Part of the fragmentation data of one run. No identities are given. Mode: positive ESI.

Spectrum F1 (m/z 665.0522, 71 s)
|| Mass || Abund ||
|| 343.0223 || 999 ||
|| 344.0252 || 162 ||
|| 345.0194 || 816 ||
|| 346.0206 || 47 ||

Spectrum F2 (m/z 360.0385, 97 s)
|| Mass || Abund ||
|| 163.0753 || 21 ||
|| 257.0896 || 68 ||
|| 360.0381 || 999 ||

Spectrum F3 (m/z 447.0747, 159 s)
|| Mass || Abund ||
|| 70.9580 || 35 ||
|| 137.0598 || 36 ||
|| 142.9791 || 44 ||
|| 168.9946 || 71 ||
|| 197.0809 || 186 ||
|| 199.0051 || 39 ||
|| 250.9992 || 54 ||
|| 253.0383 || 66 ||
|| 269.0107 || 999 ||
|| 270.0137 || 87 ||
|| 271.0489 || 52 ||
|| 287.0211 || 319 ||
|| 288.0244 || 33 ||
|| 292.0266 || 66 ||
|| 377.0680 || 173 ||
|| 387.0514 || 35 ||
|| 447.0733 || 873 ||

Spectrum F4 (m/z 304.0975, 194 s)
|| Mass || Abund ||
|| 113.0597 || 135 ||
|| 205.0472 || 37 ||
|| 206.0545 || 30 ||
|| 219.0652 || 34 ||
|| 240.0540 || 130 ||
|| 258.0648 || 999 ||
|| 259.0681 || 58 ||
|| 276.0753 || 261 ||
|| 281.0808 || 95 ||
|| 287.0552 || 40 ||

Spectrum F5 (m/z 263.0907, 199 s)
|| Mass || Abund ||
|| 123.0441 || 84 ||
|| 128.0620 || 127 ||
|| 131.0856 || 120 ||
|| 143.0854 || 114 ||
|| 145.0648 || 151 ||
|| 157.0648 || 347 ||
|| 158.0725 || 179 ||
|| 159.0804 || 181 ||
|| 160.0882 || 466 ||
|| 165.0910 || 98 ||
|| 173.0961 || 179 ||
|| 175.0754 || 82 ||
|| 175.1115 || 82 ||
|| 185.0597 || 418 ||
|| 189.0910 || 151 ||
|| 201.0910 || 234 ||
|| 203.0699 || 153 ||
|| 211.0804 || 78 ||
|| 217.0855 || 153 ||
|| 231.0651 || 196 ||
|| 245.0801 || 131 ||
|| 263.0899 || 999 ||

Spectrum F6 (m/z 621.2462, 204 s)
|| Mass || Abund ||
|| 259.0578 || 680 ||
|| 260.0616 || 45 ||
|| 261.1070 || 999 ||
|| 262.1098 || 47 ||
|| 293.1336 || 37 ||
|| 323.1436 || 645 ||
|| 324.1462 || 42 ||
|| 337.1593 || 838 ||
|| 338.1622 || 58 ||
|| 355.1709 || 30 ||
|| 385.1803 || 213 ||

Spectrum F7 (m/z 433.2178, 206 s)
|| Mass || Abund ||
|| 167.1544 || 95 ||
|| 195.1493 || 769 ||
|| 196.1528 || 61 ||
|| 223.1442 || 999 ||
|| 224.1474 || 89 ||
|| 241.1547 || 30 ||
|| 251.1392 || 222 ||

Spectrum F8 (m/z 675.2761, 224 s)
|| Mass || Abund ||
|| 341.1356 || 999 ||
|| 342.1389 || 105 ||
|| 357.1307 || 166 ||

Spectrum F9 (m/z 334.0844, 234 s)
|| Mass || Abund ||
|| 158.9739 || 81 ||
|| 161.0961 || 47 ||
|| 176.9845 || 37 ||
|| 252.0306 || 68 ||
|| 270.0423 || 627 ||
|| 271.0451 || 48 ||
|| 288.0529 || 674 ||
|| 289.0557 || 55 ||
|| 293.0582 || 999 ||
|| 294.0611 || 103 ||
|| 311.0688 || 212 ||
|| 317.1378 || 46 ||
|| 334.0851 || 163 ||

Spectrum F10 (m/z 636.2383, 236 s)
|| Mass || Abund ||
|| 124.0393 || 29 ||
|| 138.0914 || 19 ||
|| 180.1019 || 42 ||
|| 278.0500 || 107 ||
|| 401.0814 || 18 ||
|| 439.1339 || 129 ||
|| 440.1369 || 25 ||
|| 442.0844 || 54 ||
|| 456.1503 || 45 ||
|| 457.1447 || 560 ||
|| 458.1469 || 87 ||
|| 472.1316 || 21 ||
|| 636.2387 || 999 ||

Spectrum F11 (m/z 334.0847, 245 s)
|| Mass || Abund ||
|| 158.9739 || 81 ||
|| 176.9844 || 42 ||
|| 252.0306 || 64 ||
|| 270.0424 || 588 ||
|| 271.0448 || 44 ||
|| 288.0529 || 681 ||
|| 289.0542 || 57 ||
|| 293.0582 || 999 ||
|| 294.0609 || 89 ||
|| 311.0688 || 233 ||
|| 334.0845 || 171 ||

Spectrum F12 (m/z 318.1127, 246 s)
|| Mass || Abund ||
|| 236.0578 || 37 ||
|| 254.0696 || 119 ||
|| 272.0806 || 999 ||
|| 273.0839 || 61 ||
|| 277.0853 || 34 ||
|| 290.0911 || 281 ||
|| 295.0963 || 183 ||

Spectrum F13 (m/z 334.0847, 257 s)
|| Mass || Abund ||
|| 150.0547 || 56 ||
|| 158.9738 || 84 ||
|| 161.0960 || 49 ||
|| 176.9845 || 40 ||
|| 188.1434 || 35 ||
|| 202.0861 || 67 ||
|| 220.0968 || 113 ||
|| 252.0309 || 64 ||
|| 270.0424 || 567 ||
|| 271.0446 || 40 ||
|| 272.0921 || 56 ||
|| 273.0752 || 228 ||
|| 273.0961 || 201 ||
|| 274.0976 || 58 ||
|| 288.0528 || 674 ||
|| 289.0545 || 62 ||
|| 293.0583 || 999 ||
|| 294.0611 || 82 ||
|| 311.0688 || 240 ||
|| 317.1382 || 41 ||
|| 334.0844 || 248 ||

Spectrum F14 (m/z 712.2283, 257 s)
|| Mass || Abund ||
|| 336.0037 || 157 ||
|| 345.0163 || 64 ||
|| 374.0558 || 43 ||
|| 392.0662 || 950 ||
|| 393.0689 || 110 ||
|| 448.1287 || 999 ||
|| 449.1319 || 141 ||

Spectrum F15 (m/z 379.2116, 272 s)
|| Mass || Abund ||
|| 81.0699 || 521 ||
|| 95.0492 || 513 ||
|| 95.0856 || 488 ||
|| 107.0856 || 548 ||
|| 109.1013 || 545 ||
|| 119.0856 || 669 ||
|| 121.1012 || 438 ||
|| 123.0441 || 999 ||
|| 133.1013 || 388 ||
|| 145.1013 || 514 ||
|| 147.1169 || 525 ||
|| 203.1432 || 511 ||
|| 221.1535 || 534 ||
|| 263.1643 || 427 ||
|| 297.1847 || 428 ||
|| 315.1955 || 413 ||
|| 319.0965 || 486 ||
|| 325.1801 || 588 ||
|| 343.1903 || 997 ||
|| 361.2003 || 906 ||
|| 361.2372 || 430 ||
|| 379.2091 || 917 ||

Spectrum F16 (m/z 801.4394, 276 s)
|| Mass || Abund ||
|| 247.1669 || 260 ||
|| 387.2142 || 999 ||
|| 388.2176 || 148 ||
|| 434.2075 || 39 ||
|| 434.7080 || 31 ||
|| 435.2151 || 143 ||
|| 435.7169 || 36 ||
|| 436.2227 || 48 ||
|| 437.2159 || 424 ||
|| 438.2189 || 78 ||
|| 439.2313 || 350 ||
|| 440.2347 || 70 ||

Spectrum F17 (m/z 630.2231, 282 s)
|| Mass || Abund ||
|| 335.0085 || 176 ||
|| 347.0813 || 128 ||
|| 377.0546 || 74 ||
|| 391.0711 || 300 ||
|| 392.0722 || 150 ||
|| 433.1180 || 999 ||
|| 434.1198 || 136 ||
|| 448.1289 || 76 ||

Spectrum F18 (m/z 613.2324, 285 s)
|| Mass || Abund ||
|| 228.0595 || 103 ||
|| 272.0499 || 113 ||
|| 274.0649 || 366 ||
|| 276.0806 || 347 ||
|| 290.0597 || 100 ||
|| 294.0914 || 286 ||
|| 307.0136 || 438 ||
|| 308.0703 || 112 ||
|| 335.0084 || 247 ||
|| 336.0046 || 162 ||
|| 352.1124 || 112 ||
|| 363.0752 || 106 ||
|| 391.0710 || 614 ||
|| 392.0676 || 968 ||
|| 398.1171 || 333 ||
|| 416.1278 || 999 ||
|| 417.1314 || 152 ||
|| 448.1288 || 777 ||
|| 455.1749 || 101 ||
|| 473.1857 || 773 ||
|| 474.1891 || 129 ||
|| 613.2325 || 575 ||

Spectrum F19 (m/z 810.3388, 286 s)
|| Mass || Abund ||
|| 274.0650 || 130 ||
|| 276.0806 || 167 ||
|| 290.0585 || 50 ||
|| 294.0913 || 160 ||
|| 307.0135 || 168 ||
|| 308.0691 || 53 ||
|| 335.0085 || 108 ||
|| 352.1124 || 65 ||
|| 370.1233 || 49 ||
|| 380.1102 || 49 ||
|| 391.0711 || 328 ||
|| 392.0686 || 315 ||
|| 398.1171 || 196 ||
|| 416.1280 || 546 ||
|| 417.1315 || 86 ||
|| 448.1290 || 233 ||
|| 449.1326 || 50 ||
|| 473.1859 || 450 ||
|| 474.1890 || 87 ||
|| 553.1757 || 111 ||
|| 613.2338 || 999 ||
|| 614.2367 || 243 ||

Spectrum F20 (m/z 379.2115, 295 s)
|| Mass || Abund ||
|| 87.0441 || 629 ||
|| 95.0492 || 474 ||
|| 109.1012 || 559 ||
|| 119.0856 || 999 ||
|| 121.1012 || 457 ||
|| 123.0441 || 625 ||
|| 133.1012 || 497 ||
|| 145.1012 || 545 ||
|| 147.1169 || 607 ||
|| 159.1169 || 424 ||
|| 175.1482 || 427 ||
|| 189.1639 || 639 ||
|| 203.1431 || 471 ||
|| 221.1534 || 949 ||
|| 229.1586 || 615 ||
|| 297.1850 || 479 ||
|| 315.1951 || 538 ||
|| 325.1804 || 430 ||
|| 343.1894 || 814 ||
|| 343.2268 || 700 ||
|| 361.2000 || 633 ||
|| 379.2090 || 638 ||

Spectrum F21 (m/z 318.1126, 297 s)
|| Mass || Abund ||
|| 58.0655 || 58 ||
|| 236.0581 || 38 ||
|| 254.0697 || 106 ||
|| 272.0808 || 999 ||
|| 273.0840 || 62 ||
|| 277.0856 || 55 ||
|| 285.0395 || 47 ||
|| 287.0188 || 56 ||
|| 290.0913 || 308 ||
|| 295.0965 || 237 ||
|| 313.1073 || 35 ||
|| 318.1134 || 33 ||

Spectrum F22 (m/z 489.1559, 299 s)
|| Mass || Abund ||
|| 278.9824 || 32 ||
|| 334.9956 || 34 ||
|| 336.0038 || 203 ||
|| 345.0165 || 91 ||
|| 350.0554 || 40 ||
|| 374.0559 || 50 ||
|| 391.0578 || 33 ||
|| 392.0662 || 999 ||
|| 393.0691 || 122 ||
|| 448.1288 || 770 ||
|| 449.1320 || 118 ||

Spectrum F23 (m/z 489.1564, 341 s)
|| Mass || Abund ||
|| 316.6698 || 39 ||
|| 336.0039 || 191 ||
|| 345.0165 || 86 ||
|| 350.0555 || 37 ||
|| 374.0559 || 53 ||
|| 392.0663 || 999 ||
|| 393.0692 || 115 ||
|| 448.1289 || 822 ||
|| 449.1320 || 119 ||

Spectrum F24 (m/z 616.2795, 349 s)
|| Mass || Abund ||
|| 419.1756 || 999 ||
|| 420.1788 || 102 ||

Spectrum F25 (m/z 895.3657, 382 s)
|| Mass || Abund ||
|| 296.0653 || 999 ||
|| 297.0702 || 112 ||
|| 459.1777 || 388 ||
|| 460.1809 || 53 ||

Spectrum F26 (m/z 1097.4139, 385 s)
|| Mass || Abund ||
|| 296.0654 || 97 ||
|| 459.1783 || 40 ||
|| 485.1937 || 42 ||
|| 513.1890 || 44 ||
|| 573.2090 || 117 ||
|| 601.2042 || 33 ||
|| 661.2247 || 999 ||
|| 662.2281 || 144 ||

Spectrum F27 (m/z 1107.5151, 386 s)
|| Mass || Abund ||
|| 218.0789 || 66 ||
|| 234.0739 || 36 ||
|| 450.2614 || 999 ||
|| 451.2647 || 321 ||
|| 468.2719 || 613 ||
|| 469.2752 || 201 ||
|| 661.2249 || 56 ||

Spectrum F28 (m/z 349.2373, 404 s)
|| Mass || Abund ||
|| 69.0700 || 271 ||
|| 81.0699 || 337 ||
|| 95.0492 || 390 ||
|| 95.0856 || 387 ||
|| 107.0856 || 294 ||
|| 109.1013 || 913 ||
|| 119.0856 || 201 ||
|| 121.1012 || 424 ||
|| 123.0440 || 456 ||
|| 135.1169 || 353 ||
|| 141.0547 || 451 ||
|| 149.1326 || 177 ||
|| 189.1640 || 281 ||
|| 191.1795 || 441 ||
|| 203.1795 || 205 ||
|| 213.1275 || 160 ||
|| 221.1165 || 235 ||
|| 231.1384 || 162 ||
|| 295.2057 || 372 ||
|| 313.2162 || 837 ||
|| 331.2266 || 748 ||
|| 349.2346 || 999 ||

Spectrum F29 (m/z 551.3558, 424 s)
|| Mass || Abund ||
|| 86.0965 || 24 ||
|| 124.9999 || 11 ||
|| 127.0367 || 10 ||
|| 135.0804 || 11 ||
|| 171.0629 || 10 ||
|| 184.0734 || 307 ||
|| 184.1696 || 15 ||
|| 185.0770 || 27 ||
|| 199.0942 || 14 ||
|| 465.2455 || 25 ||
|| 551.3560 || 999 ||

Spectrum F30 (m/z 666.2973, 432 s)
|| Mass || Abund ||
|| 147.1171 || 68 ||
|| 184.0735 || 188 ||
|| 322.0616 || 70 ||
|| 350.0565 || 94 ||
|| 398.1412 || 93 ||
|| 407.1269 || 145 ||
|| 412.1571 || 257 ||
|| 424.1289 || 250 ||
|| 428.1887 || 73 ||
|| 433.1015 || 67 ||
|| 434.1131 || 90 ||
|| 440.1897 || 82 ||
|| 449.1369 || 65 ||
|| 451.1164 || 970 ||
|| 452.1192 || 112 ||
|| 483.2076 || 68 ||
|| 595.2466 || 999 ||
|| 596.2490 || 205 ||
|| 623.2775 || 305 ||
|| 624.2808 || 66 ||
|| 648.2822 || 78 ||
|| 666.2954 || 509 ||

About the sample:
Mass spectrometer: Q Exactive
Method: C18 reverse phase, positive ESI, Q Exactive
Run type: pooled QC
Title: Chemical and Genetic Fungal Diversity
MassIVE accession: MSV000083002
